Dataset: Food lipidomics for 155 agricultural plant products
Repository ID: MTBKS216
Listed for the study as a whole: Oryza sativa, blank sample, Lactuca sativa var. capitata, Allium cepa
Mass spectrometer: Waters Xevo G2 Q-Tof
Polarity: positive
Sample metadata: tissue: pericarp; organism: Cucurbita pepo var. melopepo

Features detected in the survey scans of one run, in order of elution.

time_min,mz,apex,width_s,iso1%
11.14,988.840,9.4e2,4,-
11.14,762.632,8.3e2,2,-
11.14,693.445,5.8e2,2,-
11.14,207.162,3.7e2,1,-
11.14,199.174,6.1e2,1,-
11.14,893.542,3.7e2,2,60
11.14,130.052,3.6e2,1,-
11.14,712.461,3.2e2,2,-
11.15,710.492,4.8e2,2,-
11.15,714.498,4.0e2,3,-
11.15,996.944,3.5e2,2,-
11.15,689.495,3.4e2,3,-
11.15,960.787,3.2e2,2,-
11.15,872.582,2.5e2,5,-
11.15,990.811,6.8e2,2,-
11.15,167.033,4.3e2,6,-
11.16,188.957,7.5e2,4,-
11.16,756.551,5.2e2,1,-
11.17,688.502,6.1e2,3,-
11.17,994.914,5.4e2,3,95
11.17,690.517,3.5e2,1,-
11.17,139.121,2.4e2,1,-
11.18,989.829,1.0e3,3,-
11.18,147.937,6.1e2,3,-
11.18,199.168,3.6e2,2,-
11.18,533.399,3.6e2,1,-
11.18,693.430,3.2e2,3,-
11.18,713.496,2.8e2,1,-
11.18,894.540,3.4e2,3,-
11.18,573.485,2.6e2,5,-
11.19,279.162,7.5e2,2,-
11.19,392.297,5.6e2,1,-
11.19,690.504,5.3e2,3,-
11.19,207.159,3.0e2,3,-
11.20,711.490,4.8e2,2,-
11.20,756.557,3.7e2,2,-
11.20,941.911,2.8e2,2,-
11.21,710.470,7.9e2,2,-
11.21,714.508,3.2e2,6,-
11.21,689.505,3.1e2,2,-
11.21,167.039,3.0e2,3,-
11.21,169.133,2.9e2,2,-
11.21,371.321,2.5e2,1,-
11.21,195.123,2.5e2,1,-
11.21,170.129,1.1e3,3,-
11.21,712.484,6.1e2,3,-
11.21,717.423,3.6e2,2,-
11.22,533.415,3.1e2,4,-
11.22,988.816,1.1e3,6,-
11.22,711.466,3.2e2,4,-
11.23,762.625,1.0e3,6,39
11.23,1007.914,4.0e2,2,-
11.23,693.441,3.3e2,3,-
11.24,190.962,9.9e2,3,-
11.24,147.930,8.1e2,3,-
11.24,171.150,4.8e2,7,-
11.24,872.559,2.9e2,2,-
11.25,129.103,4.5e2,5,-
11.25,169.134,3.6e2,2,-
11.25,149.933,1.2e3,12,-
11.25,688.488,9.6e2,5,-
11.25,989.819,7.2e2,2,-
11.25,413.260,2.7e2,2,-
11.26,1244.061,4.7e2,2,-
11.26,693.461,4.5e2,3,-
11.26,733.603,2.4e2,2,-
11.27,691.503,2.7e2,2,-
11.27,427.367,2.7e2,3,-
11.27,149.025,8.3e2,3,-
11.27,167.033,4.2e2,4,-
11.27,871.569,3.8e2,3,-
11.27,717.458,2.5e2,3,-
11.28,989.835,6.0e2,2,-
11.28,409.383,2.8e2,2,-
11.29,1244.040,4.7e2,2,-
11.29,1006.897,3.3e2,2,-
11.29,716.499,2.9e2,4,-
11.29,715.413,2.8e2,3,-
11.29,988.827,6.8e2,2,-
11.29,241.201,4.0e2,2,-
11.29,167.040,3.2e2,2,-
11.30,392.283,7.2e2,2,-
11.30,693.443,5.1e2,4,-
11.30,1246.064,3.7e2,3,-
11.30,209.080,2.4e2,3,-
11.30,688.499,9.5e2,3,-
11.30,989.814,6.0e2,2,-
11.31,1245.053,4.2e2,4,-
11.31,190.961,7.8e2,2,-
11.31,712.485,4.7e2,2,-
11.31,671.439,3.2e2,2,-
11.31,171.130,2.6e2,3,-
11.31,826.786,2.6e2,5,-
11.32,714.492,3.8e2,1,-
11.32,338.340,3.4e2,9,-
11.32,533.413,4.0e2,3,-
11.32,712.513,2.5e2,2,-
11.33,279.156,3.9e2,3,-
11.33,1007.903,3.4e2,3,-
11.33,199.168,2.8e2,1,-
11.33,989.834,5.8e2,2,-
11.33,690.506,5.4e2,5,-
11.33,1034.954,3.2e2,3,-
11.34,111.093,2.8e2,1,-
11.34,871.555,4.6e2,4,-
11.34,1245.067,3.6e2,2,-
11.34,762.634,5.1e2,2,-
11.34,150.026,2.7e2,2,-
11.34,198.159,2.7e2,1,-
11.34,758.579,2.6e2,3,-
11.35,170.127,1.3e3,3,-
11.35,762.619,6.6e2,4,-
11.35,689.483,3.5e2,3,-
11.35,894.552,2.8e2,3,-
11.35,690.501,6.5e2,7,-
11.35,241.198,5.3e2,2,-
11.35,427.377,3.5e2,2,-
11.35,694.455,2.8e2,3,-
11.36,207.162,2.6e2,2,-
11.36,715.431,2.4e2,1,-
11.37,690.514,4.4e2,2,-
11.37,130.049,4.6e2,2,-
11.37,279.160,3.7e2,1,-
11.37,198.164,2.8e2,2,-
11.38,139.123,3.2e2,2,-
11.38,573.486,2.6e2,2,-
11.38,714.507,3.0e2,2,-
11.38,169.133,2.9e2,1,-
11.38,711.470,2.5e2,3,-
11.39,392.288,4.6e2,5,-
11.40,688.483,1.1e3,3,-
11.40,188.959,1.0e3,13,-
11.42,338.340,3.0e2,3,-
11.42,989.866,3.0e2,2,-
11.42,169.138,3.3e2,2,-
11.42,573.475,2.7e2,3,-
11.43,170.131,1.3e3,17,-
11.43,714.510,5.4e2,2,-
11.43,167.032,2.8e2,2,-
11.44,875.019,3.2e2,2,92
11.44,989.812,3.2e2,3,-
11.44,219.176,3.0e2,3,-
11.44,139.127,2.6e2,3,-
11.45,712.473,3.8e2,2,-
11.46,427.384,5.6e2,2,-
11.47,149.932,1.1e3,14,-
11.47,714.490,4.1e2,2,-
11.47,893.554,3.3e2,4,-
11.47,171.152,2.5e2,1,-
11.47,871.579,3.9e2,2,84
11.48,688.486,1.2e3,2,42
11.48,147.932,1.1e3,5,-
11.48,756.560,2.7e2,8,-
11.49,190.959,1.0e3,5,-
11.49,409.383,3.4e2,5,-
11.49,573.491,3.1e2,2,-
11.49,716.524,2.8e2,1,-
11.49,988.826,5.2e2,3,-
11.49,392.286,4.4e2,3,-
11.49,690.515,4.1e2,2,-
11.49,894.549,2.5e2,3,-
11.50,710.487,5.1e2,2,-
11.50,198.162,2.5e2,2,-
11.51,694.458,3.1e2,3,-
11.51,989.823,2.9e2,2,-
11.51,207.163,2.9e2,4,-
11.51,762.638,2.7e2,3,-
11.51,171.152,4.0e2,2,-
11.51,199.168,3.8e2,3,-
11.51,778.541,3.7e2,2,-
11.51,241.207,2.8e2,2,-
11.52,413.259,3.7e2,2,-
11.52,894.532,3.2e2,3,-
11.53,711.481,3.8e2,2,-
11.53,762.615,3.4e2,3,-
11.53,696.441,2.8e2,1,-
11.53,149.929,9.0e2,2,-
11.54,188.957,8.2e2,2,-
11.54,710.473,6.0e2,7,-
11.54,988.815,4.9e2,2,-
11.54,171.147,3.4e2,1,-
11.55,693.448,5.1e2,3,-
11.55,756.560,3.4e2,2,-
11.55,198.164,2.5e2,2,-
11.55,690.500,5.6e2,1,-
11.55,241.198,6.8e2,2,-
11.55,392.282,3.8e2,3,-
11.55,871.581,3.3e2,2,-
11.57,988.825,5.9e2,2,-
11.57,689.499,3.9e2,4,-
11.57,190.961,1.2e3,2,-
11.57,712.494,5.8e2,2,32
11.57,228.197,3.0e2,2,-
11.58,690.511,4.7e2,3,-
11.58,715.420,3.0e2,3,-
11.58,688.495,1.3e3,6,-
11.58,671.470,2.8e2,3,-
11.58,573.494,2.7e2,3,-
11.58,714.518,3.9e2,2,-
11.59,710.463,6.4e2,2,-
